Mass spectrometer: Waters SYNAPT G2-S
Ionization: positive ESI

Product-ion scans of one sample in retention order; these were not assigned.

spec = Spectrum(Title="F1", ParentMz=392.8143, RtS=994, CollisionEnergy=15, peak_list={111.9691: 48, 156.8883: 59, 188.8631: 55, 196.8972: 33, 214.8409: 33, 244.8128: 38, 258.8279: 100, 260.7914: 40, 271.7773: 90, 278.8036: 32, 288.7864: 53, 332.8062: 37, 333.7895: 44, 351.1328: 39})

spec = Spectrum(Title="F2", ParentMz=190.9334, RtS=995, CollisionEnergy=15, peak_list={122.1874: 37, 124.1412: 39, 132.9057: 100, 150.9181: 55})

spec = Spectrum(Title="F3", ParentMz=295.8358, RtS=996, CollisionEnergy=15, peak_list={111.8684: 19, 127.8632: 23, 129.8848: 25, 171.8540: 32, 171.8587: 100, 189.8659: 20, 189.8737: 50, 209.8732: 26, 218.8243: 35, 233.8570: 22, 237.8824: 53, 255.8758: 24, 257.8851: 22, 269.8778: 20})

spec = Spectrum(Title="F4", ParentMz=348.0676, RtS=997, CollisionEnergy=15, peak_list={132.9037: 5, 136.0604: 22, 136.0664: 5, 202.8341: 11, 204.8329: 100, 205.8332: 7, 206.8346: 9, 214.8427: 5, 220.8297: 4, 222.8442: 32, 249.8275: 5, 266.8315: 8, 266.8365: 7, 313.8058: 5})

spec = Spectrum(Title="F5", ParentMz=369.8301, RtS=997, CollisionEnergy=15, peak_list={129.9224: 54, 208.8366: 72, 234.9026: 69, 248.8060: 59, 249.8346: 57, 256.8506: 100, 266.8409: 56, 268.8504: 52, 286.0214: 82, 295.2776: 62, 299.2935: 51, 299.7971: 67, 310.8358: 57, 338.7511: 67})

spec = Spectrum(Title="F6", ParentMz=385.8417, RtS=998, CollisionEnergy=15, peak_list={128.0434: 100, 141.1405: 61, 258.8294: 52, 263.8521: 50, 264.7980: 89, 267.8033: 59, 275.8325: 61, 276.8243: 56, 279.8371: 83, 281.8096: 84, 283.7960: 73, 309.7952: 69, 311.8247: 62, 339.8397: 64})

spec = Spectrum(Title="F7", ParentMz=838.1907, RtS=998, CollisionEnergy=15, peak_list={120.8540: 56, 226.0108: 34, 260.0903: 37, 274.7495: 85, 572.9888: 39, 634.6290: 54, 650.1623: 100, 663.6783: 37, 705.4211: 46, 706.0969: 65, 720.8699: 61, 792.7224: 38, 796.2862: 51, 820.4485: 34})

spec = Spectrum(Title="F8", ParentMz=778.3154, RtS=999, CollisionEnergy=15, peak_list={186.9137: 84, 220.1033: 43, 466.6972: 54, 488.5390: 60, 530.7473: 62, 546.8961: 40, 557.5846: 59, 641.8406: 57, 644.3556: 74, 664.8375: 51, 665.0081: 100, 717.0097: 63, 737.1606: 50, 771.0249: 69})

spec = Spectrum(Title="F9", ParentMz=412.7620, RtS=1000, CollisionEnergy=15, peak_list={156.8940: 29, 185.8442: 28, 203.0439: 40, 204.8275: 46, 204.8344: 100, 248.8239: 37, 249.8315: 42, 260.7649: 44, 265.8095: 92, 283.8098: 34, 309.7958: 34, 333.7711: 29, 355.8014: 91, 368.7745: 40})

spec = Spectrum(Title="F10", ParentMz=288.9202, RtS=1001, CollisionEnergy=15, peak_list={103.0127: 51, 128.8723: 58, 151.9007: 58, 172.8607: 100, 173.1195: 61, 173.8410: 60, 185.8415: 56, 191.8685: 47, 210.8731: 81, 211.8632: 46, 212.8714: 46, 214.8570: 53, 229.8784: 86, 254.1990: 61})

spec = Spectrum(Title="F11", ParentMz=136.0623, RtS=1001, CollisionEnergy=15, peak_list={111.8270: 100, 120.0607: 95, 122.0118: 57})

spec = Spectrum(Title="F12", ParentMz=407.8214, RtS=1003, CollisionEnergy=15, peak_list={172.8625: 86, 193.0882: 70, 194.8736: 48, 204.0518: 67, 228.8250: 44, 248.8067: 40, 248.8418: 55, 264.7957: 63, 295.8279: 53, 298.8033: 98, 326.7976: 54, 349.0278: 100, 367.8333: 41, 391.7933: 54})

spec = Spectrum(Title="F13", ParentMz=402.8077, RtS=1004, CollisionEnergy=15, peak_list={183.8440: 62, 190.8756: 88, 227.8256: 60, 230.1027: 88, 234.9447: 82, 262.1543: 100, 262.7843: 80, 271.3115: 69, 282.8763: 63, 295.8018: 64, 318.7902: 74, 320.7632: 60, 326.8062: 62, 365.1473: 82})

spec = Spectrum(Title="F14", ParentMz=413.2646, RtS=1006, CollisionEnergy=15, peak_list={204.8343: 100, 244.7934: 37, 249.8067: 30, 260.0538: 31, 260.7671: 48, 265.8064: 58, 265.8159: 34, 283.8244: 70, 291.2858: 37, 306.7658: 30, 309.8020: 35, 327.8039: 56, 355.7983: 73, 355.8054: 82})

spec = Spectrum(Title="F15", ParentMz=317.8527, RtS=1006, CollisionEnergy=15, peak_list={132.8305: 50, 134.9421: 78, 152.9043: 76, 156.8880: 57, 171.8573: 82, 187.8666: 57, 195.8383: 50, 200.7614: 74, 206.8463: 50, 214.9171: 52, 232.9265: 54, 278.8547: 78, 300.8518: 78, 310.8607: 100})

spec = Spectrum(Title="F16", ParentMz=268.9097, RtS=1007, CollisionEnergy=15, peak_list={118.8861: 38, 142.9090: 100, 149.9244: 95, 158.9984: 50, 162.9081: 52, 180.9196: 43, 205.8662: 48, 209.8718: 45, 210.8762: 43, 214.8690: 60, 227.8816: 60, 230.8534: 48, 233.8621: 62, 239.1751: 65})

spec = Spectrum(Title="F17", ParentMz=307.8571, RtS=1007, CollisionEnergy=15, peak_list={112.9925: 8, 165.1107: 4, 171.8591: 8, 192.8708: 11, 207.8751: 6, 209.8731: 100, 210.8709: 5, 210.8793: 7, 227.8773: 12, 227.8837: 14, 245.8970: 4, 250.8991: 13, 250.9055: 8, 286.7819: 5})

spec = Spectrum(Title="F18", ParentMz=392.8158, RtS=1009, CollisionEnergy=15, peak_list={112.9015: 93, 128.8954: 100, 188.8637: 57, 226.8191: 66, 233.2241: 54, 258.8272: 53, 260.7892: 85, 283.7850: 63, 288.7820: 51, 302.8262: 71, 324.8712: 66, 329.8210: 65, 354.9223: 72, 377.9279: 53})

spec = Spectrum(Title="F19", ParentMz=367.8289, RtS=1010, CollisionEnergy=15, peak_list={158.9273: 70, 158.9319: 82, 189.8519: 75, 204.8355: 98, 249.8165: 66, 254.8545: 69, 257.8615: 64, 267.8416: 100, 280.8165: 56, 280.8510: 90, 289.8366: 54, 291.8476: 59, 295.8241: 66, 305.0176: 58})

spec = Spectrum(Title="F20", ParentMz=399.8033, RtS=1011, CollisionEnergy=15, peak_list={192.8814: 52, 194.8791: 63, 209.8972: 60, 238.8431: 39, 240.8757: 38, 249.8350: 73, 271.7652: 63, 293.8273: 43, 294.8063: 39, 300.7903: 56, 312.8332: 100, 318.8664: 40, 335.8011: 45, 359.7463: 39})

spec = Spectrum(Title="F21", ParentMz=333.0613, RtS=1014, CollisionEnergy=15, peak_list={118.9410: 100, 144.9262: 42, 150.9107: 59, 194.8778: 47, 204.8380: 73, 217.8747: 56, 222.8450: 44, 249.8259: 100, 250.8325: 55, 252.8347: 44, 255.8524: 60, 270.8323: 90, 278.0043: 44, 289.0836: 68})

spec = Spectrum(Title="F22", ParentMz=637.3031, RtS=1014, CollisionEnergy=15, peak_list={360.7334: 62, 431.9170: 56, 442.6752: 56, 472.9285: 52, 485.1605: 96, 500.6502: 58, 510.9260: 100, 524.7145: 88, 533.0067: 68, 572.6888: 60, 582.7674: 68, 591.1922: 70, 591.6226: 52, 594.8109: 56})

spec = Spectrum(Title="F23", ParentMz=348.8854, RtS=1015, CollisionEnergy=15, peak_list={119.0347: 6, 136.0622: 41, 137.0661: 8, 203.8398: 8, 204.8328: 100, 205.8331: 7, 220.8260: 7, 222.8463: 13, 240.8790: 11, 244.8443: 7, 257.8568: 8, 266.8310: 37, 289.8345: 6, 301.8400: 7})

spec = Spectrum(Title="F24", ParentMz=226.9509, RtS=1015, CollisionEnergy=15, peak_list={149.9084: 100})

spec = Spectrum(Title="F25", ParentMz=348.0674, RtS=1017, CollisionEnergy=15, peak_list={132.9051: 12, 136.0617: 27, 186.8404: 6, 204.8274: 24, 204.8338: 100, 205.8330: 4, 206.8236: 6, 222.8462: 12, 247.8197: 5, 249.8216: 7, 249.8317: 7, 266.8269: 13, 266.8341: 24, 304.8553: 5})

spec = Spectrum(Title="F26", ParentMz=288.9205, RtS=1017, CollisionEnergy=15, peak_list={128.8756: 62, 132.9048: 62, 140.9637: 55, 144.8668: 60, 144.8960: 76, 152.0644: 45, 190.8277: 45, 205.9051: 67, 212.1958: 48, 220.9231: 100, 229.8684: 57, 230.9801: 55, 253.8150: 48, 267.0431: 60})

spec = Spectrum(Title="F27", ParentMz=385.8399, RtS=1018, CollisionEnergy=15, peak_list={194.8821: 44, 250.8012: 46, 254.8466: 45, 254.8911: 62, 256.8475: 75, 274.8653: 44, 283.7959: 44, 283.8364: 66, 304.8041: 51, 316.7931: 44, 316.8099: 72, 323.8264: 100, 329.8143: 59, 381.7601: 46})

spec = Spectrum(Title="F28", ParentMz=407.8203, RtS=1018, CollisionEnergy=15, peak_list={185.7969: 16, 229.8066: 16, 264.8001: 100, 274.7654: 12, 281.8004: 16, 282.8101: 15, 284.8057: 24, 290.1417: 18, 293.8313: 14, 302.7520: 18, 326.7952: 19, 327.7768: 15, 362.8121: 15, 402.2738: 14})

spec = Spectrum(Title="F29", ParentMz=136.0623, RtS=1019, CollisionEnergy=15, peak_list={115.8821: 100})

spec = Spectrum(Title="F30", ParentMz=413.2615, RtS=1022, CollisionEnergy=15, peak_list={201.8356: 46, 204.8318: 77, 222.8402: 48, 238.8681: 67, 246.7695: 58, 254.8616: 68, 265.8055: 54, 284.8162: 48, 312.0464: 56, 323.8083: 61, 355.7986: 67, 373.8048: 50, 385.2881: 51, 413.2660: 100})

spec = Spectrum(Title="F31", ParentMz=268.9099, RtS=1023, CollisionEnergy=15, peak_list={123.8871: 41, 124.0623: 70, 140.8709: 92, 140.9613: 59, 150.9118: 81, 158.8719: 51, 159.1913: 70, 172.9130: 100, 180.9373: 54, 194.9211: 84, 198.9333: 51, 206.8641: 68, 209.8730: 46, 244.9358: 49})

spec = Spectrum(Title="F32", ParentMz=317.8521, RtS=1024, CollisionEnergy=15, peak_list={110.9754: 48, 136.0627: 79, 156.8874: 90, 170.8622: 96, 183.1148: 48, 188.8633: 56, 214.8306: 50, 215.8258: 62, 216.8379: 100, 219.8014: 48, 254.8823: 50, 276.7926: 56, 289.0333: 50, 301.8576: 54})

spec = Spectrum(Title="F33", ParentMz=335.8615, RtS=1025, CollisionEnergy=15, peak_list={132.9052: 28, 144.9277: 22, 158.9732: 25, 187.8317: 49, 189.8446: 28, 189.8533: 100, 204.8364: 48, 233.1976: 30, 233.8578: 32, 237.8999: 23, 251.1257: 21, 275.8553: 28, 278.7925: 23, 317.8627: 46})

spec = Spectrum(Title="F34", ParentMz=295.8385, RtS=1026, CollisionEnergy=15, peak_list={121.0783: 28, 127.8886: 51, 148.9333: 41, 168.8646: 26, 171.8556: 100, 171.8617: 93, 172.8550: 27, 189.8676: 85, 194.8797: 27, 207.8732: 30, 209.8730: 41, 233.8919: 62, 250.0038: 32, 279.8631: 49})

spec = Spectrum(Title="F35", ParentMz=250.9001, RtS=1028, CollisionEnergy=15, peak_list={116.9291: 54, 150.9145: 34, 151.9247: 52, 158.9907: 77, 165.8347: 36, 169.8585: 34, 170.9194: 32, 173.0020: 43, 181.9275: 45, 185.0954: 80, 205.8418: 45, 235.2593: 32, 236.8313: 100, 240.2857: 43})

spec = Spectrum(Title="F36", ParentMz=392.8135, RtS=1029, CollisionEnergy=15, peak_list={128.8958: 37, 156.8876: 100, 188.8638: 43, 195.8810: 39, 203.2068: 64, 212.8254: 57, 228.8149: 41, 258.8269: 51, 260.7878: 48, 264.8594: 49, 330.8904: 60, 353.7597: 31, 374.0122: 31, 374.0205: 32})

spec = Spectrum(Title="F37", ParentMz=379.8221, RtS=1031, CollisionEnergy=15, peak_list={108.9604: 63, 117.9891: 78, 119.0478: 92, 156.8913: 100, 163.0045: 92, 197.0819: 61, 215.0869: 49, 255.8501: 61, 289.3224: 53, 296.7990: 53, 327.0697: 73, 335.8596: 63, 337.1737: 63, 337.9981: 51})

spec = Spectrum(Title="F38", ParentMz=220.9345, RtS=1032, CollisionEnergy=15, peak_list={122.0722: 96, 133.9131: 100, 192.8849: 73, 200.8259: 54})

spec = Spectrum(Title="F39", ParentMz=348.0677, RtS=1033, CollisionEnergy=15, peak_list={111.8922: 17, 135.0525: 7, 136.0565: 9, 136.0629: 23, 156.8873: 8, 179.0620: 7, 192.1857: 8, 202.8381: 8, 204.8329: 100, 206.8343: 12, 222.8453: 14, 266.8317: 17, 267.8307: 9, 267.8398: 8})

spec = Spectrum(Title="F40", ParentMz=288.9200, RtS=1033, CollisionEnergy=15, peak_list={129.8723: 30, 149.8246: 100, 157.8705: 43, 162.8731: 44, 172.8588: 24, 200.1496: 31, 201.8446: 33, 213.8311: 30, 213.8465: 27, 214.8702: 47, 217.8384: 26, 229.8902: 31, 230.8784: 47, 232.8319: 40})

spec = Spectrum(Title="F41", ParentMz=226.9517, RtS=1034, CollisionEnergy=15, peak_list={125.8148: 86, 156.8885: 50, 198.7237: 100, 205.7477: 57})

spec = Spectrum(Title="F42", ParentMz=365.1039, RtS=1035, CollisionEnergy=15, peak_list={129.0665: 79, 135.0283: 37, 184.8494: 41, 185.0590: 37, 204.8309: 41, 217.8623: 42, 249.8477: 100, 261.8530: 39, 265.8098: 47, 296.9000: 43, 309.8376: 37, 321.8316: 37, 323.7957: 49, 365.1041: 56})

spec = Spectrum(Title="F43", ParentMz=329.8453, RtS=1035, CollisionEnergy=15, peak_list={140.8887: 33, 140.9215: 68, 169.9935: 37, 187.9099: 42, 232.8328: 75, 233.8385: 35, 241.8452: 57, 242.8878: 58, 249.8341: 49, 265.8350: 35, 270.8468: 100, 270.8540: 48, 289.8393: 33, 300.1929: 39})

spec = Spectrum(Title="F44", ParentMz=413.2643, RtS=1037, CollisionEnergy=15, peak_list={193.9069: 53, 204.8314: 100, 204.8355: 49, 205.8361: 63, 263.7613: 50, 265.8072: 96, 267.8094: 84, 276.1288: 45, 330.8161: 52, 336.8036: 48, 355.7970: 48, 355.8106: 49, 373.8032: 83, 395.8817: 96})

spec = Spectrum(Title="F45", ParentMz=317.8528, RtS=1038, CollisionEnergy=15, peak_list={125.9624: 47, 128.9883: 53, 174.8793: 53, 177.0668: 46, 196.8671: 51, 200.8739: 46, 206.8939: 100, 215.8171: 63, 216.8411: 70, 219.9265: 56, 242.8973: 67, 251.2940: 56, 254.8299: 70, 260.9365: 58})

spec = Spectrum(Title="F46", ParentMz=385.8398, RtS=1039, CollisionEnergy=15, peak_list={184.8905: 53, 190.9298: 79, 231.8752: 39, 252.9014: 55, 254.8439: 42, 256.8025: 51, 256.8435: 66, 257.8524: 41, 267.8198: 71, 278.8402: 47, 279.8373: 55, 279.8444: 100, 309.7941: 43, 364.9758: 43})

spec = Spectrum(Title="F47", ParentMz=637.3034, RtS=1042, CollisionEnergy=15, peak_list={211.1849: 93, 245.9281: 59, 293.9160: 61, 353.7863: 70, 357.8820: 100, 372.0200: 57, 434.7468: 67, 458.8219: 93, 459.2305: 67, 500.7385: 54, 533.6818: 54, 550.6866: 56, 550.7362: 65, 630.1984: 94})

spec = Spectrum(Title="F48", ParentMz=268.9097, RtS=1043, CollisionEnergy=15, peak_list={114.0380: 67, 116.9122: 49, 128.1372: 41, 152.8770: 51, 189.8293: 53, 190.8868: 100, 209.8708: 41, 209.8779: 70, 210.8752: 36, 211.8765: 38, 226.8926: 64})

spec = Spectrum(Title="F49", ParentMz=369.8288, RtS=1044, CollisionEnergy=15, peak_list={106.9285: 60, 125.0438: 54, 159.0344: 65, 227.7934: 56, 232.8736: 54, 244.7913: 100, 248.8231: 90, 269.9416: 56, 285.8584: 71, 293.8252: 77, 308.2222: 67, 310.8088: 58, 313.8530: 62, 322.0233: 56})

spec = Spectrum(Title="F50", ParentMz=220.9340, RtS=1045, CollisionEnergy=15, peak_list={134.9142: 90, 139.5583: 100, 198.6899: 70, 198.8059: 50})

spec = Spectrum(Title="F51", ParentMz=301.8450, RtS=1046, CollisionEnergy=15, peak_list={109.8751: 55, 124.1484: 100, 128.8730: 71, 129.0848: 41, 144.8708: 39, 155.8839: 43, 167.0617: 71, 167.8451: 55, 192.8689: 43, 212.8467: 80, 216.8844: 39, 230.8835: 53, 238.8751: 69, 266.8269: 45})

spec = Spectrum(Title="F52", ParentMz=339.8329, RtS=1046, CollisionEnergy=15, peak_list={171.8577: 100, 187.8322: 55, 194.2267: 49, 196.8776: 91, 229.8220: 60, 231.8403: 70, 231.8801: 66, 237.1555: 55, 237.8291: 62, 240.8417: 70, 240.8790: 51, 274.3372: 64, 293.8302: 57, 305.9152: 55})

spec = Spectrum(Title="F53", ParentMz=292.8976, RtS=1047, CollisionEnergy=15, peak_list={110.9758: 60, 126.0552: 69, 128.8655: 66, 133.8699: 54, 172.8654: 63, 192.9829: 66, 198.8694: 57, 206.8206: 83, 206.8949: 54, 209.8713: 100, 226.9749: 100, 227.8833: 57, 257.1251: 91, 278.9056: 66})

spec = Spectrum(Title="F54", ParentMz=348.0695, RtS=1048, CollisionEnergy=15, peak_list={119.0336: 9, 132.9085: 8, 136.0616: 52, 157.8954: 10, 173.1274: 9, 204.8334: 100, 222.8423: 11, 249.8343: 8, 262.7559: 8, 266.8298: 21, 284.8364: 8, 284.8431: 16, 289.8342: 9, 293.8286: 9})

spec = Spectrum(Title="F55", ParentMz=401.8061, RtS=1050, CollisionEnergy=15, peak_list={122.9459: 63, 172.0325: 58, 204.9060: 65, 214.8689: 71, 231.8075: 63, 234.8734: 75, 251.8218: 67, 268.8926: 60, 269.8316: 85, 270.8666: 92, 302.8612: 100, 338.7911: 63, 347.8192: 63, 348.7950: 69})

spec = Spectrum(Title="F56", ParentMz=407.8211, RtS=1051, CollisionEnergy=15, peak_list={172.8597: 65, 183.0131: 59, 204.8351: 83, 230.8749: 89, 244.8227: 64, 253.8941: 100, 256.8119: 74, 259.7573: 67, 264.8025: 97, 275.8639: 98, 282.8034: 86, 328.7990: 61, 364.1297: 64, 373.8013: 61})

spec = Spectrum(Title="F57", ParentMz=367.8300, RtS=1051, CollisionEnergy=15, peak_list={174.0091: 52, 178.9142: 44, 185.8367: 44, 233.7964: 100, 233.8403: 56, 238.8767: 56, 262.8036: 60, 266.7886: 42, 274.0676: 51, 287.8065: 45, 289.8327: 73, 289.8416: 49, 295.8577: 40, 334.8084: 64})

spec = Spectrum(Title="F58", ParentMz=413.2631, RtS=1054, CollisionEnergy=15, peak_list={159.9036: 44, 242.7947: 42, 265.8098: 87, 267.9548: 65, 281.8047: 55, 283.8201: 64, 302.8417: 49, 311.8056: 58, 323.0366: 50, 323.8013: 50, 327.8150: 49, 355.8014: 100, 361.7762: 46, 366.7552: 45})

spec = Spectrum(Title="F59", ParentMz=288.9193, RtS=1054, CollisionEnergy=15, peak_list={116.9315: 30, 121.0350: 100, 171.1173: 29, 172.8578: 28, 189.8191: 31, 196.8711: 25, 212.8712: 34, 212.8905: 31, 215.8312: 34, 228.9927: 22, 230.8835: 29, 244.7922: 26, 251.9174: 26, 286.7805: 25})

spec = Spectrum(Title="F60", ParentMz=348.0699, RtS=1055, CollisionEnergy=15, peak_list={136.0627: 41, 137.0652: 10, 198.1220: 6, 204.8337: 100, 206.8278: 8, 222.8394: 9, 222.8481: 6, 231.2788: 6, 248.8260: 10, 249.8337: 11, 266.8256: 16, 266.8333: 12, 284.8448: 9, 311.8349: 6})

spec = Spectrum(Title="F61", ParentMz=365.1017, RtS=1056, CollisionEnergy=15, peak_list={139.0322: 62, 183.0435: 97, 233.2013: 65, 257.8566: 60, 262.8670: 73, 270.1975: 73, 272.8259: 67, 276.3202: 62, 283.8512: 70, 289.8404: 76, 328.8062: 99, 333.3223: 82, 338.3505: 100, 339.7171: 55})

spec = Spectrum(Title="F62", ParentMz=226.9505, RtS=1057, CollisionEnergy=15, peak_list={151.0398: 16, 223.8356: 100})

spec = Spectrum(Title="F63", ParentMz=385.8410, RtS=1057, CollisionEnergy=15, peak_list={116.9317: 32, 182.8986: 39, 250.9295: 62, 256.8401: 37, 256.8470: 100, 264.7956: 70, 272.9888: 48, 273.8586: 37, 276.7977: 43, 281.8022: 46, 284.0045: 39, 296.8424: 31, 301.7943: 29, 321.8193: 28})

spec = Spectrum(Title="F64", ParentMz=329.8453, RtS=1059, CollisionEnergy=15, peak_list={101.0589: 87, 120.0528: 87, 128.9092: 87, 156.8480: 92, 175.0059: 71, 179.0383: 67, 187.1468: 100, 195.8902: 96, 195.9698: 81, 196.8808: 94, 227.8972: 77, 232.8295: 75, 287.8419: 79, 287.8492: 100})

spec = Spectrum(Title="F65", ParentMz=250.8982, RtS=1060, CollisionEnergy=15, peak_list={132.9048: 89, 159.8369: 83, 219.8130: 100})

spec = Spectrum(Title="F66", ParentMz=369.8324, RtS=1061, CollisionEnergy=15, peak_list={136.0612: 53, 138.9136: 62, 189.8704: 91, 238.8919: 60, 242.8095: 65, 251.8248: 58, 277.3216: 77, 277.8300: 53, 285.8467: 93, 293.3147: 63, 304.8420: 95, 313.8285: 53, 336.7630: 72, 355.3760: 100})

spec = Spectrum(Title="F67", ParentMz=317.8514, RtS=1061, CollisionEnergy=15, peak_list={121.0987: 77, 136.0564: 96, 164.0536: 73, 180.8957: 86, 184.8877: 86, 186.8807: 62, 191.1062: 50, 230.8368: 38, 232.8277: 39, 252.9164: 89, 259.8224: 80, 264.8631: 54, 295.7233: 100, 311.8492: 50})

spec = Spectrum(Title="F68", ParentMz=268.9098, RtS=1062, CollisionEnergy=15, peak_list={113.1113: 100, 115.9737: 77, 117.9305: 80, 120.0575: 97, 132.9059: 53, 135.0081: 56, 180.9397: 77, 192.8851: 80, 198.9273: 73, 207.8787: 67, 212.8807: 97, 212.9395: 57, 251.1198: 70, 252.9494: 60})

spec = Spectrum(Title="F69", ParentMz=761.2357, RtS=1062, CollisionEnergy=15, peak_list={241.9202: 51, 315.0068: 77, 400.9174: 60, 405.7774: 56, 475.7013: 58, 503.9436: 60, 537.8757: 47, 569.6714: 100, 606.6334: 75, 656.0926: 98, 674.6672: 57, 682.5927: 93, 694.9397: 84, 695.6736: 51})

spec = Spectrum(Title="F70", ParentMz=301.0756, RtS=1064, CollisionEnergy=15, peak_list={128.8745: 29, 129.8803: 33, 138.9169: 96, 147.1178: 31, 152.9015: 52, 156.8904: 27, 159.9949: 56, 170.8665: 29, 180.8501: 62, 187.8272: 37, 211.8936: 31, 214.8273: 58, 227.8811: 94, 267.9296: 100})

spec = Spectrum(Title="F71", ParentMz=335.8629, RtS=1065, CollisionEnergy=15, peak_list={129.9097: 43, 167.0609: 40, 171.8608: 46, 176.0837: 49, 215.8217: 63, 220.8950: 45, 224.9138: 78, 233.8591: 54, 235.8179: 75, 238.8752: 51, 255.8516: 100, 273.8698: 52, 277.8376: 42, 293.3281: 63})

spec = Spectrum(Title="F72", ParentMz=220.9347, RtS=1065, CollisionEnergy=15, peak_list={133.9108: 100, 151.2641: 48})

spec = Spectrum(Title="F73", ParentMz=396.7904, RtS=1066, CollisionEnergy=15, peak_list={188.8589: 64, 194.8806: 79, 240.8771: 49, 244.7936: 62, 245.7983: 44, 248.8302: 64, 260.7856: 100, 262.8000: 70, 267.8450: 45, 291.8268: 46, 294.8475: 68, 331.8737: 59, 333.6817: 53, 336.8223: 51})

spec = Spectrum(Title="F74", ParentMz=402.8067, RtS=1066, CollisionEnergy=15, peak_list={189.9809: 70, 230.9086: 87, 231.7843: 52, 240.8077: 53, 248.7939: 50, 270.8031: 52, 282.8126: 57, 289.8581: 100, 306.7934: 48, 308.7761: 75, 347.3607: 65, 359.8094: 58, 363.7775: 67, 398.7052: 98})

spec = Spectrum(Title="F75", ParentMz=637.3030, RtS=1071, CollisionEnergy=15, peak_list={121.9696: 53, 176.1157: 35, 288.0049: 47, 301.2160: 37, 311.0800: 35, 398.7410: 40, 407.3028: 37, 411.0453: 40, 455.7770: 34, 482.7455: 56, 486.7617: 30, 544.6642: 33, 555.3038: 100, 599.6287: 33})

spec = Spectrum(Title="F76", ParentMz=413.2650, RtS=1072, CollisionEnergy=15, peak_list={136.0665: 91, 140.0676: 44, 203.8351: 41, 209.8179: 53, 228.8456: 46, 245.7608: 47, 262.8156: 53, 265.8074: 100, 284.8320: 50, 285.8906: 53, 321.2177: 47, 355.8019: 46, 360.7278: 46, 413.2637: 65})

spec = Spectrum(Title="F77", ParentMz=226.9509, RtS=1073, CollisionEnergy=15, peak_list={129.9072: 100, 140.6332: 74})

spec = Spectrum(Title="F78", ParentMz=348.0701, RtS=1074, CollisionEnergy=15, peak_list={136.0602: 27, 136.0660: 10, 197.1310: 13, 202.9011: 13, 204.8329: 100, 205.8327: 12, 213.8310: 7, 222.8379: 12, 222.8456: 11, 246.8095: 14, 249.8333: 8, 266.8377: 12, 267.8413: 9, 268.8264: 14})

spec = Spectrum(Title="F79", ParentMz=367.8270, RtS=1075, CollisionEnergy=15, peak_list={135.0537: 33, 136.9014: 59, 177.8705: 38, 235.0568: 54, 245.8976: 46, 247.8496: 38, 248.8437: 44, 249.8354: 100, 253.0363: 49, 264.7992: 44, 288.8438: 54, 309.7919: 37, 309.8004: 33, 320.7855: 41})

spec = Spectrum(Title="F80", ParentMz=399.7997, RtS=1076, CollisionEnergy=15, peak_list={139.0309: 48, 190.8635: 100, 197.2179: 69, 214.9137: 46, 247.7910: 88, 263.8041: 75, 266.9234: 69, 268.1940: 59, 311.8334: 64, 325.8015: 81, 339.8286: 46, 347.8130: 50, 371.7447: 49, 371.8146: 52})

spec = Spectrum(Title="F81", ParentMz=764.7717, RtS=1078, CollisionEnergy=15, peak_list={162.0896: 58, 398.7661: 36, 424.7429: 35, 439.1597: 65, 479.7138: 39, 541.8597: 62, 592.3936: 100, 617.6253: 74, 631.7919: 39, 645.6630: 44, 680.9202: 45, 681.8625: 56, 690.5064: 56, 701.6390: 55})

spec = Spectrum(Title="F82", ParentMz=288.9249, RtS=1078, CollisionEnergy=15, peak_list={119.0466: 36, 128.8948: 49, 128.9057: 30, 132.9041: 20, 142.8751: 25, 172.8584: 100, 172.8679: 41, 185.0403: 20, 186.8371: 23, 212.8680: 38, 249.8286: 21, 257.1321: 23, 270.7932: 21, 286.7857: 36})

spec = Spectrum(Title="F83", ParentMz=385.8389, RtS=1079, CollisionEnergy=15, peak_list={206.8220: 27, 209.8147: 33, 215.0352: 28, 254.8478: 35, 256.8497: 100, 257.8456: 39, 269.7835: 34, 278.8014: 26, 293.8173: 31, 294.8130: 27, 296.8059: 47, 317.8477: 28, 332.1726: 30, 345.8548: 46})

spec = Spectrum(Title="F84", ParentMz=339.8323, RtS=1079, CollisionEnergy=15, peak_list={105.0705: 100, 134.9763: 53, 145.0277: 47, 165.0690: 58, 173.8399: 53, 188.8603: 47, 208.9032: 51, 211.8395: 42, 233.8356: 53, 252.8278: 57, 256.0609: 94, 259.1778: 60, 279.8591: 58, 289.8444: 77})

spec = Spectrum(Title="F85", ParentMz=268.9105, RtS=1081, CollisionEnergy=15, peak_list={110.9756: 100, 126.8966: 46, 132.9663: 58, 162.0336: 46, 171.0639: 49, 186.0243: 61, 189.8655: 64, 192.8716: 46, 193.8704: 79, 210.8715: 52, 210.8860: 67, 211.8648: 43, 213.8852: 46, 239.1731: 64})

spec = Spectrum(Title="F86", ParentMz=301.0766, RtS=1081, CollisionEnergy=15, peak_list={116.9327: 72, 126.8760: 44, 128.8687: 56, 131.8756: 54, 172.8633: 52, 184.8861: 43, 209.8744: 100, 210.8759: 54, 213.8833: 100, 233.8318: 52, 233.8387: 47, 238.8739: 44, 250.9043: 43, 287.8506: 63})

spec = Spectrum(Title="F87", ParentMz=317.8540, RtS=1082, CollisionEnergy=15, peak_list={112.9232: 83, 156.0687: 41, 156.9224: 56, 165.0838: 41, 177.0494: 63, 180.8956: 54, 188.8741: 76, 189.8683: 43, 191.8293: 44, 216.8404: 39, 233.8395: 100, 255.8048: 63, 278.8438: 44, 295.8538: 48})

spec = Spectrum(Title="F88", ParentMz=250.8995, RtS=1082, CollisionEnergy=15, peak_list={132.9051: 86, 150.9209: 44, 164.8538: 37, 178.9097: 51, 218.8826: 100})

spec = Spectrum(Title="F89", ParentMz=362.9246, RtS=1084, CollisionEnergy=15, peak_list={140.9627: 80, 174.2189: 71, 187.8140: 61, 190.8438: 62, 196.8410: 48, 205.0893: 45, 229.8457: 48, 237.8707: 100, 253.0676: 46, 254.2464: 66, 274.8192: 84, 300.8405: 52, 301.8446: 77, 307.8562: 64})

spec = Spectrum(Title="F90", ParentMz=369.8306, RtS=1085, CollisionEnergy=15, peak_list={133.0524: 70, 190.8478: 45, 249.8123: 58, 264.7919: 100, 265.8314: 45, 267.8396: 94, 268.8302: 47, 269.8407: 45, 272.0786: 47, 290.8456: 50, 292.8103: 56, 311.8419: 52, 327.7753: 61, 352.7361: 66})

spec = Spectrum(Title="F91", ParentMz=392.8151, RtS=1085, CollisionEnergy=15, peak_list={112.9032: 48, 152.0379: 67, 156.8932: 48, 204.8927: 52, 228.8488: 44, 235.8132: 74, 252.3172: 90, 256.9789: 66, 258.8315: 100, 301.8690: 49, 302.8190: 49, 329.8161: 51, 359.7582: 74, 376.7757: 49})
